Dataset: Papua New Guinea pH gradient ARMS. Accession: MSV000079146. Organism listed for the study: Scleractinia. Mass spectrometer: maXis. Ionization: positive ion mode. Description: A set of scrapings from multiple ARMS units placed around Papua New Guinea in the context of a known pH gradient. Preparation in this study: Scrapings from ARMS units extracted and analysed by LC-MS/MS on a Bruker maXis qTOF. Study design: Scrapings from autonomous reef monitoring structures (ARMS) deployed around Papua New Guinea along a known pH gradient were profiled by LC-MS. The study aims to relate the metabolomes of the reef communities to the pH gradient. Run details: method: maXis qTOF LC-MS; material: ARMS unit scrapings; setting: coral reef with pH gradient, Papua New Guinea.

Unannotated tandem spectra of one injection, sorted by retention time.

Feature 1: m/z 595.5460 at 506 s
strong (>30%): 595.546 577.542
medium (5-30%): 327.226 578.538 328.228 413.293 299.125 321.156 413.261 593.264 579.536 284.927 173.080 349.120 275.195 249.153 321.217 313.291 580.529 247.231 562.870 140.043 357.206 153.165 333.295 163.111 536.322 591.800

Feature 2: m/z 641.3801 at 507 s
strong (>30%): 371.221 641.382 327.221
medium (5-30%): 309.140 391.304 339.220 215.145 437.198 372.221 420.225 129.065 639.282 153.051 304.202 103.037 291.134 121.014 109.108 201.045 365.194 134.088 218.103 145.046 173.091 212.154 251.184 639.350 173.128

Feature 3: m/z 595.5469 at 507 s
strong (>30%): 595.538 595.551 327.222 577.543
medium (5-30%): 578.549 273.146 219.216 158.962 402.749 329.238 579.507 98.047 593.303 121.101 249.244 181.083 130.076 457.186 581.374 593.501 343.266 443.285 259.955 343.236 369.194 147.078 217.005 307.031

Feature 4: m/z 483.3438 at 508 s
strong (>30%): 483.343
medium (5-30%): 481.384 481.301 193.089 149.128 307.261 341.252 481.255 481.449 438.242 140.066 328.232 221.118 400.277 242.071 307.220 481.330 394.303 417.276 479.129 359.244 415.262 339.215 349.161 399.314 377.257 449.306 448.374

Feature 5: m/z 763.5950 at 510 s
strong (>30%): 763.601
medium (5-30%): 226.950 200.952 407.276 402.298 461.370 158.964 339.284 375.250 216.921 273.179 114.056 704.530 438.492 532.219 743.445 489.897 116.071 512.845 614.873 352.684 439.376 363.940 380.973 609.157 718.608 411.221 681.411

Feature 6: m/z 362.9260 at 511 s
strong (>30%): 158.965 361.240 226.949
medium (5-30%): 227.944 305.283 361.314 209.133 122.976 333.270 339.218 125.097 303.710 315.221 359.244 334.252 340.223 342.308 304.255 295.091 343.266 285.260 172.900 306.275

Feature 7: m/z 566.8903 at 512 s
strong (>30%): 226.951 362.935 294.938
medium (5-30%): 137.058 158.967 563.869 213.162 192.142 518.847 159.033 150.060 382.295 503.223 227.962 424.294 507.397 235.134 376.330 564.602 189.084 450.268 364.928 469.205 521.239 565.309 477.358 564.470 565.238

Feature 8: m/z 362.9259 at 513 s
strong (>30%): 158.963 361.244 226.949
medium (5-30%): 189.114 149.026 228.957 302.210 347.249 125.137 354.713 217.196 321.271 165.157 310.210 122.981 303.239 241.016 247.166 279.139 361.307

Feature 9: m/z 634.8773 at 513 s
strong (>30%): 226.947
medium (5-30%): 331.188 632.477 362.914 632.410 349.139 520.313 322.085 633.158 435.281 443.336 267.092 327.230 366.234 228.963 499.176 586.464 158.970 272.118 294.936 615.451 372.218 173.102 517.375 573.413 591.327 345.201 461.157

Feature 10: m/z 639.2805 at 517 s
strong (>30%): 639.289
medium (5-30%): 552.274 637.336 535.268 621.275 135.118 595.294 451.300 163.109 238.984 277.167 563.284 172.124 607.253 554.261 133.099 581.246 554.378 145.107 579.089 543.361 571.342 507.303 519.356 550.243 593.281 509.277 596.328

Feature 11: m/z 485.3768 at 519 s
strong (>30%): 485.383
medium (5-30%): 191.040 155.089 385.243 305.273 315.147 249.166 179.059 203.071 448.350 319.682 299.173 126.094 447.288 451.253 200.952 284.877 296.895 201.850 348.073 483.351 194.935 173.075 368.347 202.136 397.300 439.364 442.331

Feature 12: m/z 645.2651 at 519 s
strong (>30%): 645.270
medium (5-30%): 585.244 507.299 627.247 613.240 614.253 137.014 643.472 518.838 138.990 153.003 420.845 139.013 544.321 521.066 296.265 273.172 353.264 448.243 570.248 371.209 521.252 310.921 508.168 200.946 374.240 589.411 391.305

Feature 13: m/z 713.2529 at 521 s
strong (>30%): 645.272 646.266 607.239 385.232
medium (5-30%): 637.242 226.948 646.288 711.429 647.257 648.290 608.230 288.925 492.892 184.066 304.922 447.915 362.929 500.521 114.058 213.107 711.477 354.256 427.095 165.087 623.283 107.970 606.458 386.236

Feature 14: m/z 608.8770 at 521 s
strong (>30%): 200.951
medium (5-30%): 249.151 226.947 336.930 240.189 260.045 173.094 332.123 147.118 161.133 139.114 191.144 306.895 158.997 187.151 446.896 129.985 253.197 158.970 166.089 270.979 307.213 607.213 161.100 164.914 568.211 109.066 226.168

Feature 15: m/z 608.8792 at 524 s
strong (>30%): 336.924 200.952 404.918
medium (5-30%): 226.953 321.956 324.195 358.908 308.134 265.958 268.972 360.902 584.898 158.967 207.089 251.130 362.931 341.204 438.697 526.413 163.114 271.225 606.360 183.014 248.109 453.069 459.343 517.339 159.128

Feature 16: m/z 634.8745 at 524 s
strong (>30%): 226.950 158.961
medium (5-30%): 294.942 632.413 291.247 431.933 494.489 355.238 512.417 631.846 633.338 478.267 159.080 349.277 520.313 589.576 228.958 519.305 200.952 453.272 301.209 380.849 331.195 384.271 265.951 580.833 123.049 554.378

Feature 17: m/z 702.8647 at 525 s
strong (>30%): 226.950
medium (5-30%): 659.295 660.286 362.919 329.145 132.988 300.265 430.917 661.300 223.063 296.021 339.292 360.333 393.142 660.222 127.075 498.284 294.947 417.207 563.519 353.264 158.960 191.136 280.887 363.197 586.140 323.221 375.250

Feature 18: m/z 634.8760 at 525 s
strong (>30%): 226.952 362.928
medium (5-30%): 341.248 322.256 294.933 430.914 369.214 304.112 406.344 492.481 627.850 603.858 184.071 315.134 597.513 329.235 552.603 598.398 295.947 158.962 471.298 498.386 515.317 278.909 586.154 439.335 632.406 633.285

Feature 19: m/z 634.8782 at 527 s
strong (>30%): 226.951 158.965
medium (5-30%): 227.949 400.245 633.273 598.383 483.293 535.235 114.058 631.470 357.202 228.951 612.067 353.249 295.173 351.232 599.406 294.939 297.914 158.834 116.058 347.905 360.221 380.262 274.166 316.136 571.441 308.267

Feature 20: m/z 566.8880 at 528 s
strong (>30%): 226.952 158.966
medium (5-30%): 142.940 227.945 163.048 327.165 363.842 249.157 496.295 273.166 345.301 215.136 241.146 341.248 348.258 406.906 520.358 431.300 563.368 253.191 262.916 298.152 565.307 296.223 347.148 200.955 347.208 363.185

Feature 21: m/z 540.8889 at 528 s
strong (>30%): 200.952 158.965
medium (5-30%): 250.135 135.000 310.921 440.169 442.176 270.979 96.092 226.935 158.990 336.920 338.368 361.113 179.094 483.254 231.136 502.343 149.133 147.038 337.863 242.938 265.961 334.270 259.086 403.996 337.275 539.372

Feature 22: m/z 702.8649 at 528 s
strong (>30%): 226.950
medium (5-30%): 301.204 158.961 430.920 294.943 318.047 362.923 106.950 284.998 366.854 687.508 431.920 599.129 228.948 433.323 223.105 470.361 227.955 435.331 219.133 284.907 486.230 565.292 567.907 633.352 276.981 559.454 278.205

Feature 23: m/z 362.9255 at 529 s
strong (>30%): 158.963 361.243 336.187
medium (5-30%): 226.949 335.176 135.076 163.109 119.090 149.020 303.294 166.122 105.973 316.147 361.151 161.140 306.313 269.302 104.974 361.197 337.169 361.102 359.108

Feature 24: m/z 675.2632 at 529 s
strong (>30%): 675.268 200.953 336.926
medium (5-30%): 407.140 673.439 327.230 270.168 536.249 90.975 380.950 158.964 617.313 446.896 671.386 362.935 310.911 367.171 542.345 293.190 500.481 603.218 425.254 673.506 419.312 320.878 336.884 438.951 607.400

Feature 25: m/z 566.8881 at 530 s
strong (>30%): 226.952 158.966
medium (5-30%): 239.200 453.331 228.944 433.319 311.283 449.323 485.133 233.016 489.263 142.940 186.134 246.035 455.189 299.318 331.235 153.088 319.180 227.959 413.108 497.307 564.380 225.170 488.308 459.338 313.189 226.992

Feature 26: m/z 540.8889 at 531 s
strong (>30%): 200.951
medium (5-30%): 502.344 135.003 334.273 480.345 482.349 381.195 337.297 538.590 414.975 139.072 409.246 165.087 471.342 226.951 209.960 211.034 301.197 402.253 341.234 141.017 492.371 497.325 455.180 321.117 453.314 336.928
weak (<5%): 539.389

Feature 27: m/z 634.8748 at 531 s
strong (>30%): 226.952
medium (5-30%): 158.965 359.221 293.207 295.228 278.294 361.148 235.120 295.967 228.954 224.158 430.925 314.889 378.228 405.318 294.949 605.258 227.954 335.275 519.308 501.345 335.246 488.250 310.936 526.400 349.213 311.202 181.097

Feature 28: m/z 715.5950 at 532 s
strong (>30%): 715.601
medium (5-30%): 310.930 446.896 226.949 411.359 352.287 256.169 155.109 337.107 321.181 299.194 288.929 263.119 654.756 348.221 315.129 699.515 308.907 391.234 242.933 243.938 680.440 353.290 310.848 291.203 306.895 200.952 355.200

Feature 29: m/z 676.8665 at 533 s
strong (>30%): 675.282 336.930
medium (5-30%): 265.962 643.254 404.911 587.268 158.964 185.074 291.223 612.216 217.099 256.173 540.812 673.459 619.367 473.929 200.952 276.068 618.822 631.196 349.310 362.932 644.278 265.997 375.242 581.447 583.224 490.139

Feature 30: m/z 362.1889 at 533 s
strong (>30%): 335.179 337.180 336.181
medium (5-30%): 198.045 202.057 158.964 200.061 199.052 201.054 216.057 267.116 217.062 338.182 253.090 150.010
weak (<5%): 185.037 269.115 215.043 213.077 253.110 121.102 142.985 159.998 209.047 186.053 214.029 183.027 225.052

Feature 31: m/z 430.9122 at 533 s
strong (>30%): 158.964 226.953
medium (5-30%): 202.170 137.007 155.020 316.250 244.022 247.010 145.085 254.192 428.288 187.110 413.245 288.209 164.983 121.101 293.220 90.992 160.971 163.114 203.105 213.011 329.166 357.169 228.945 154.978 157.004 159.118

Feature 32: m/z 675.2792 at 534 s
strong (>30%): 200.951 587.261 643.259 226.949
medium (5-30%): 588.276 673.513 589.263 158.962 184.079 645.263 615.260 555.245 265.966 566.271 367.262 582.897 268.981 498.222 672.634 387.206 584.243 641.255 267.179 301.194 200.985 538.269 630.196 367.290

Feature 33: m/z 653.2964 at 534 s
strong (>30%): 566.287 653.292 567.290
medium (5-30%): 345.241 226.949 593.263 621.270 507.268 200.946 593.282 506.263 535.387 325.163 623.277 540.372 129.985 393.296 503.214 561.249 256.170 396.832 566.581 353.185 357.240 566.355 385.059 650.443 243.933

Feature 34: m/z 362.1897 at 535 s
strong (>30%): 335.180 337.177
medium (5-30%): 198.046 217.063 199.053 201.054 336.183 135.112 90.980 200.052 150.009 338.185 204.073 267.109 149.021 266.106 251.096
weak (<5%): 183.015 119.086 227.049 268.115 202.060 297.063 215.049 216.059 104.969 186.044 218.056

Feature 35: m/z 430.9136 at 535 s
strong (>30%): 158.965
medium (5-30%): 209.082 149.094 209.131 173.099 184.079 369.271 331.264 243.177 226.947 335.184 109.066 202.136 125.104 387.261 150.097 429.321 329.246 173.133 221.153 328.261 258.139 238.047 416.253 180.987 213.124 238.120 393.300

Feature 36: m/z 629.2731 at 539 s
strong (>30%): 629.278
medium (5-30%): 627.254 302.207 357.918 547.326 596.316 181.116 568.263 220.166 147.072 257.075 551.416 350.274 219.136 399.239 403.805 381.370 200.952 400.229 491.257 625.569 150.131 389.332 204.133 373.202 627.437 361.280 494.166

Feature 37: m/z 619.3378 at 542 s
strong (>30%): 619.338
medium (5-30%): 349.174 293.151 226.952 327.199 153.130
weak (<5%): 265.964 617.387 617.582 472.881 350.178 193.081 523.258 200.947 337.922 598.734 420.286 377.230 616.469 331.191 337.143 257.190 343.210 544.339 171.112 376.025 483.302 183.108

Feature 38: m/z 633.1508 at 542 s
strong (>30%): 226.951 633.148
medium (5-30%): 362.927 158.965 605.279 439.213 227.949 575.411 567.436 331.180 133.099 179.035 631.300 329.245 567.291 567.258 465.217 498.910 561.343 360.335 545.255 630.555 375.925 419.315 631.522 266.221 631.410 358.139

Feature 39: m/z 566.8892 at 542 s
strong (>30%): 226.949 158.964
medium (5-30%): 90.973 227.950 379.277 463.883 365.358 430.263 251.133 132.982 133.096 184.079 207.103 294.933 333.252 168.173 282.273 164.919 228.912 428.943 380.038 285.165 328.329 386.302 228.954 191.177 227.748 237.163

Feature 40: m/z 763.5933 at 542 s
strong (>30%): 704.521 705.532
medium (5-30%): 362.923 353.930 226.957 336.929 402.300 652.487 415.181 294.141 363.147 216.926 377.307 511.331 329.237 303.224 409.282 451.316 325.134 449.251 472.894 242.923 352.898 298.176 491.237 200.953 381.914 423.175

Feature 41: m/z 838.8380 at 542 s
strong (>30%): 430.917 362.926 226.950 498.903
medium (5-30%): 433.294 481.261 243.941 295.943 533.220 566.909 158.959 217.102 768.494 160.893 835.571 351.183 744.851 771.554 818.459 431.916 435.135 778.623 836.533 365.053 692.888 336.927 179.181 294.938

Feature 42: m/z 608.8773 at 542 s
strong (>30%): 607.293 200.951 547.268
medium (5-30%): 548.266 226.954 270.983 548.276 207.040 547.427 336.929 329.123 580.276 605.282 487.266 308.127 281.187 575.349 606.281 184.893 339.104 606.458 201.958 549.259 265.964 293.145 476.384 129.985 134.999

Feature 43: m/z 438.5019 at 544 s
strong (>30%): 438.502
medium (5-30%): 186.225 219.057 245.223 271.855 135.006 215.253 307.209 381.319 200.955 289.148 372.172 393.927 174.103 242.297 135.078

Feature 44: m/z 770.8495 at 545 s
strong (>30%): 226.952 362.922 430.913 768.620
medium (5-30%): 294.944 767.633 268.975 739.461 158.964 184.074 385.191 767.707 431.930 703.470 261.066 333.240 404.925 185.090 768.485 239.079 452.331 498.936 150.126 178.995 244.934 404.320 406.348 290.236

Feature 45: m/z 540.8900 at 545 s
strong (>30%): 200.953
medium (5-30%): 129.987 472.266 424.974 474.297 370.208 135.006 226.950 182.901 165.087 303.172 471.332 201.087 436.386 281.127 498.274 369.190 408.215 201.952 406.171 310.939 499.190 480.305 235.135 270.125 90.975 539.326 264.939

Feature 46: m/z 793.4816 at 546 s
strong (>30%): 793.489
medium (5-30%): 184.074 731.547 233.122 175.113 431.916 336.937 447.894 567.333 790.564 158.965 524.205 446.896 790.687 213.153 353.290 659.429 540.897 755.474 323.257 438.500 491.368 498.901 715.527 381.292 474.331 226.954 352.239

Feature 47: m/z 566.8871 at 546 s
strong (>30%): 226.952 158.963 211.150
medium (5-30%): 107.084 191.139 227.953 175.147 375.284 225.163 157.091 183.116 267.117 294.865 164.921 198.132 338.262 258.139 331.238 415.299 209.137 237.151 363.249 97.060 121.103 210.148 283.203 117.072 91.053

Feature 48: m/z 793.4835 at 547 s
strong (>30%): 793.491
medium (5-30%): 226.952 517.281 790.659 184.070 294.944 295.142 124.899 243.932 608.896 731.471 723.503 727.551 763.097 106.950 516.199 719.889 609.884 641.341 388.166 158.967 316.041 388.864 455.329 523.231 732.498 723.428 400.126

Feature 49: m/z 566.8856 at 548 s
strong (>30%): 226.951 158.962 195.119
medium (5-30%): 119.085 159.118 338.264 145.100 157.098 133.104 176.150 234.139 550.434 187.116 227.182 373.171 139.112 203.136 149.123 211.150 173.125 171.122 269.174 148.116 284.232 429.153 137.103 184.138 186.140

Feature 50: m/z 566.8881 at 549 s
strong (>30%): 226.952
medium (5-30%): 197.132 195.110 158.963 564.436 222.139 432.279 171.121 107.086 121.100 157.106 430.320 159.120 175.141 181.096 317.142 105.073 159.967 223.150 225.160 431.308 283.206 143.083 161.135 240.170 184.054 249.163 277.193

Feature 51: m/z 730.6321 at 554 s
strong (>30%): 393.296 394.295
medium (5-30%): 175.108 364.248 362.927 346.974 258.887 301.971 226.953 409.273 320.867 491.390 446.896 591.398 362.146 380.957 457.195 244.921 304.237 501.024 529.385 548.843 425.278 457.267 528.451 531.269 423.224 425.960
